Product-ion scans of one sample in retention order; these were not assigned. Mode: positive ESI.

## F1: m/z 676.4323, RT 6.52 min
89.0629[3%]|102.0703[1%]|121.0700[2%]|124.0865[1%]|133.0921[6%]|144.0833[2%]
146.0995[1%]|147.0860[1%]|149.1014[1%]|155.1045[1%]|165.1002[1%]|166.0983[1%]
177.1201[2%]|188.1134[1%]|233.1993[3%]|234.2030[1%]|277.2272[2%]|363.1952[1%]
407.2236[2%]|451.2503[2%]|495.2795[1%]|596.3573[1%]|610.3902[1%]|632.4047[1%]
632.9056[1%]|673.4207[2%]|673.9233[2%]|674.4290[1%]|676.4311[100%]

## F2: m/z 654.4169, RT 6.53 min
89.0637[3%]|102.0721[1%]|121.0694[2%]|124.0869[1%]|133.0910[6%]|144.0829[2%]
147.0860[1%]|149.1023[1%]|155.1044[1%]|165.0976[2%]|166.0981[1%]|177.1205[2%]
188.1120[1%]|210.1258[1%]|221.1482[1%]|233.1997[4%]|234.2041[1%]|277.2278[2%]
278.2336[1%]|361.2494[4%]|362.2530[1%]|363.1948[1%]|407.2228[2%]|451.2487[2%]
495.2782[1%]|588.3723[1%]|651.4086[3%]|651.9119[3%]|652.4147[1%]|654.4167[100%]

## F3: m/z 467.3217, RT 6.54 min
87.0493[7%]|89.0651[57%]|91.0599[5%]|93.0752[11%]|102.0740[9%]|103.0600[6%]
119.0558[5%]|119.0920[7%]|121.0721[100%]|122.0756[10%]|124.0885[6%]|133.0943[59%]
134.0975[5%]|135.0890[8%]|144.0858[6%]|147.0896[31%]|149.1054[11%]|150.0776[5%]
163.1214[5%]|165.1012[28%]|166.1012[5%]|177.1240[24%]|233.2048[58%]|234.2093[10%]
277.2346[26%]|278.2377[6%]|363.2007[24%]|364.2023[6%]|407.2301[45%]|408.2351[9%]
451.2594[45%]|452.2634[15%]

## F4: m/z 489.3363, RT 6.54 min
80.0593[7%]|87.0494[8%]|89.0652[66%]|91.0592[7%]|93.0757[12%]|102.0739[13%]
119.0929[8%]|121.0720[100%]|122.0750[10%]|124.0885[8%]|133.0941[68%]|135.0892[7%]
144.0864[8%]|146.1035[7%]|147.0895[30%]|149.1054[12%]|165.1012[32%]|166.1019[6%]
177.1236[30%]|233.2049[72%]|234.2080[12%]|277.2339[34%]|278.2363[7%]|363.2005[24%]
364.2042[7%]|407.2300[46%]|408.2345[11%]|451.2601[48%]|452.2662[11%]|481.2906[7%]

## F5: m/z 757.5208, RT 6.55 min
409.2604[1%]|757.5211[100%]

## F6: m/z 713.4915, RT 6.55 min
387.2460[1%]|713.4920[100%]

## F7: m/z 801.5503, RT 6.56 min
801.5502[100%]

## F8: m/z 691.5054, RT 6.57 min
87.0489[8%]|89.0648[45%]|121.0718[26%]|131.0779[7%]|133.0936[83%]|134.0973[7%]
135.0888[3%]|147.0890[24%]|148.0925[3%]|149.1046[11%]|163.1215[6%]|165.1007[28%]
166.1041[3%]|167.1162[4%]|175.1072[7%]|177.1229[33%]|178.1263[3%]|191.1180[7%]
193.1335[5%]|209.1297[9%]|211.1452[4%]|221.1514[6%]|233.2041[90%]|234.2076[17%]
235.1466[3%]|247.2203[3%]|255.1746[3%]|259.2212[11%]|265.1803[3%]|275.2536[5%]
277.2331[100%]|278.2365[22%]|303.2502[4%]|321.2618[10%]|579.3724[3%]|691.5048[4%]

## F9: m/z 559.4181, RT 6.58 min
87.0490[4%]|89.0648[40%]|90.0682[2%]|93.0751[3%]|119.0556[3%]|119.0923[3%]
121.0717[46%]|122.0752[5%]|131.0777[2%]|133.0936[58%]|134.0970[4%]|135.0887[5%]
135.1243[2%]|147.0891[28%]|148.0925[3%]|149.1047[11%]|159.1263[3%]|163.1212[6%]
165.1007[40%]|166.1039[4%]|167.1159[3%]|177.1234[18%]|191.1178[4%]|193.1335[2%]
209.1295[11%]|221.1514[3%]|233.2041[100%]|234.2075[19%]|259.2215[5%]|275.2537[2%]
277.2330[81%]|278.2365[17%]|321.2615[4%]|447.2856[5%]

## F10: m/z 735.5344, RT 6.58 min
87.0490[9%]|89.0647[44%]|121.0718[21%]|131.0779[9%]|133.0935[86%]|134.0971[6%]
135.0887[3%]|147.0891[21%]|149.1047[10%]|163.1214[5%]|165.1006[24%]|166.1041[3%]
167.1165[4%]|175.1074[9%]|177.1226[37%]|178.1264[3%]|191.1179[8%]|193.1337[5%]
209.1297[9%]|211.1450[5%]|221.1515[8%]|231.1885[3%]|233.2041[80%]|234.2075[15%]
235.1465[4%]|247.2208[3%]|255.1741[3%]|259.2212[11%]|265.1797[3%]|275.2535[5%]
277.2331[100%]|278.2366[20%]|303.2501[5%]|321.2619[11%]|322.2649[3%]|735.5327[5%]

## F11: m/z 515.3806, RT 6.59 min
87.0473[3%]|89.0632[41%]|91.0581[3%]|93.0738[5%]|118.0827[2%]|119.0542[4%]
119.0904[4%]|121.0696[65%]|122.0730[6%]|133.0914[45%]|134.0951[3%]|135.0863[6%]
135.1224[3%]|147.0866[30%]|148.0900[4%]|149.1021[11%]|149.1390[2%]|150.0737[4%]
159.1235[4%]|163.1188[6%]|165.0979[42%]|166.1014[5%]|177.1214[13%]|191.1142[3%]
209.1260[12%]|233.2003[100%]|234.2035[19%]|259.2166[3%]|277.2283[62%]|278.2318[14%]
321.2561[2%]|403.2494[6%]

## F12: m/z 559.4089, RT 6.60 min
87.0475[4%]|89.0632[40%]|90.0666[2%]|93.0737[3%]|119.0537[3%]|119.0900[3%]
121.0697[48%]|122.0731[4%]|131.0755[2%]|133.0914[58%]|134.0947[4%]|135.0866[5%]
135.1222[2%]|147.0866[29%]|148.0899[3%]|149.1023[11%]|150.0737[2%]|159.1237[3%]
163.1186[6%]|165.0980[38%]|166.1013[5%]|167.1132[2%]|177.1206[18%]|191.1148[4%]
209.1262[11%]|221.1480[3%]|233.2002[100%]|234.2036[19%]|259.2171[5%]|275.2490[2%]
277.2283[79%]|278.2315[17%]|299.1824[2%]|321.2564[4%]|447.2781[5%]

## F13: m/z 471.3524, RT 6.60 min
89.0633[40%]|90.0669[2%]|91.0584[4%]|93.0734[7%]|103.0587[3%]|118.0824[3%]
119.0541[6%]|119.0900[5%]|121.0696[98%]|122.0731[9%]|133.0913[41%]|134.0946[3%]
135.0858[7%]|135.1221[3%]|147.0866[32%]|148.0898[4%]|149.1024[9%]|149.1389[3%]
150.0739[5%]|159.1236[5%]|163.1184[6%]|165.0978[54%]|166.1015[7%]|177.1223[11%]
209.1264[14%]|217.1775[2%]|233.2002[100%]|234.2036[19%]|271.1653[2%]|277.2282[52%]
278.2317[12%]|315.1939[2%]|359.2216[11%]|360.2242[2%]

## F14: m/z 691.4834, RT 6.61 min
87.0462[9%]|89.0619[52%]|121.0679[28%]|122.0712[3%]|131.0738[8%]|133.0894[85%]
134.0929[6%]|135.0844[3%]|147.0845[24%]|148.0879[3%]|149.1000[12%]|163.1161[6%]
165.0955[29%]|166.0986[3%]|167.1109[4%]|175.1018[7%]|177.1174[31%]|178.1206[3%]
191.1119[7%]|193.1275[5%]|209.1229[9%]|211.1387[4%]|221.1442[6%]|233.1967[92%]
234.2001[16%]|235.1391[3%]|247.2125[3%]|259.2130[11%]|275.2445[4%]|277.2242[100%]
278.2278[21%]|303.2406[4%]|321.2517[9%]|365.2193[3%]|579.3549[3%]|691.4821[4%]

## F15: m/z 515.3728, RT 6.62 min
87.0461[3%]|89.0619[38%]|93.0722[4%]|119.0522[4%]|119.0885[4%]|121.0678[59%]
122.0713[6%]|133.0894[45%]|134.0928[4%]|135.0843[6%]|135.1200[3%]|147.0845[31%]
148.0876[4%]|149.0999[11%]|150.0716[3%]|159.1215[4%]|163.1163[6%]|165.0955[42%]
166.0990[5%]|177.1184[13%]|191.1117[3%]|209.1229[12%]|217.1765[2%]|233.1967[100%]
234.2000[19%]|259.2136[3%]|277.1638[2%]|277.2240[65%]|278.2278[15%]|299.1770[2%]
315.1881[2%]|321.2515[3%]|403.2437[6%]

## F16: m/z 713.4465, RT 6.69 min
713.4465[100%]

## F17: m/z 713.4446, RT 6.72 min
713.4451[100%]

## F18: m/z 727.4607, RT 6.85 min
724.5052[1%]|727.4608[100%]

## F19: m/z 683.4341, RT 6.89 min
683.4348[100%]

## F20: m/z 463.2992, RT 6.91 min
119.0834[1%]|171.0628[1%]|337.1612[3%]|463.3033[100%]

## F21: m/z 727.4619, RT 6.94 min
727.4614[100%]

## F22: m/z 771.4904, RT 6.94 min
397.2698[1%]|398.2675[1%]|771.4873[100%]

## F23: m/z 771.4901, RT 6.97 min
770.4165[2%]|771.3804[2%]|771.4872[100%]

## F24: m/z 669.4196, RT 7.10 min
667.4034[100%]|669.4174[97%]

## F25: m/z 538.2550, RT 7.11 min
80.9468[2%]|340.3220[3%]|419.2202[5%]|463.2233[2%]|464.2194[3%]|465.2241[2%]
477.2242[5%]|478.2375[25%]|479.2364[6%]|519.2285[2%]|535.2803[2%]|535.3231[4%]
536.3280[3%]|538.2522[100%]

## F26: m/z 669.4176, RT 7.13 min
128.9504[2%]|667.4030[39%]|669.4164[100%]

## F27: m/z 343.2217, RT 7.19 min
337.2016[5%]|341.1965[6%]|341.2619[24%]|343.2215[100%]

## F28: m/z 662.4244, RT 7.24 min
339.2852[3%]|343.2240[15%]|537.3328[11%]|538.3495[4%]|539.3491[2%]|629.9033[3%]
660.4066[10%]|662.4228[100%]

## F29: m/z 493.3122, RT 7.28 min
155.0108[5%]|455.3235[4%]|491.2982[6%]|493.3155[100%]

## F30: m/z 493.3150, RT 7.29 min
493.3141[100%]

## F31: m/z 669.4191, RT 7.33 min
666.3667[18%]|667.3666[7%]|669.4182[100%]

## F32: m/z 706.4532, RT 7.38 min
89.0600[5%]|581.3665[5%]|706.4485[100%]

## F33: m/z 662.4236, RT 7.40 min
133.0855[5%]|537.3445[11%]|662.4241[100%]

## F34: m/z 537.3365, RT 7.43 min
479.2889[4%]|534.2944[8%]|535.2809[4%]|535.3563[10%]|537.3412[100%]

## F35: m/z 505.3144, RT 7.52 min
319.1153[5%]|375.1711[7%]|503.3851[6%]|505.3115[100%]

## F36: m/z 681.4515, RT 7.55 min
80.9966[6%]|287.1501[4%]|681.4547[100%]

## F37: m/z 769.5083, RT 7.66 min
769.4059[1%]|769.5074[100%]

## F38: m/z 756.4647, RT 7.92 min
89.0586[11%]|128.9534[7%]|144.0774[4%]|493.3254[4%]|756.4635[100%]

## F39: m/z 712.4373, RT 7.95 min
325.2117[4%]|712.4363[100%]

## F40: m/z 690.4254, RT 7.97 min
89.0587[4%]|124.0814[2%]|133.0867[3%]|519.2593[3%]|552.5358[4%]|553.5359[2%]
687.4686[4%]|690.4240[100%]

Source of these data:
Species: Homo sapiens
MS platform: maXis
Study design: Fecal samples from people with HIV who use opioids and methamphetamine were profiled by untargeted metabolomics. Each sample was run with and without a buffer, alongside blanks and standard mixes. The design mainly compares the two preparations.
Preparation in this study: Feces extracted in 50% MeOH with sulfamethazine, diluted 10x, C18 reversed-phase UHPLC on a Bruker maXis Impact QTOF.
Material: feces
Method: C18 RP-UHPLC, Bruker maXis Impact
Clinical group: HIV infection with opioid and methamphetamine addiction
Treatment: no buffer
Extract: 50% methanol
Project: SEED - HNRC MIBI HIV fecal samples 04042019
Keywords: CMI, SEED, HIV, fecal, Human
Accession: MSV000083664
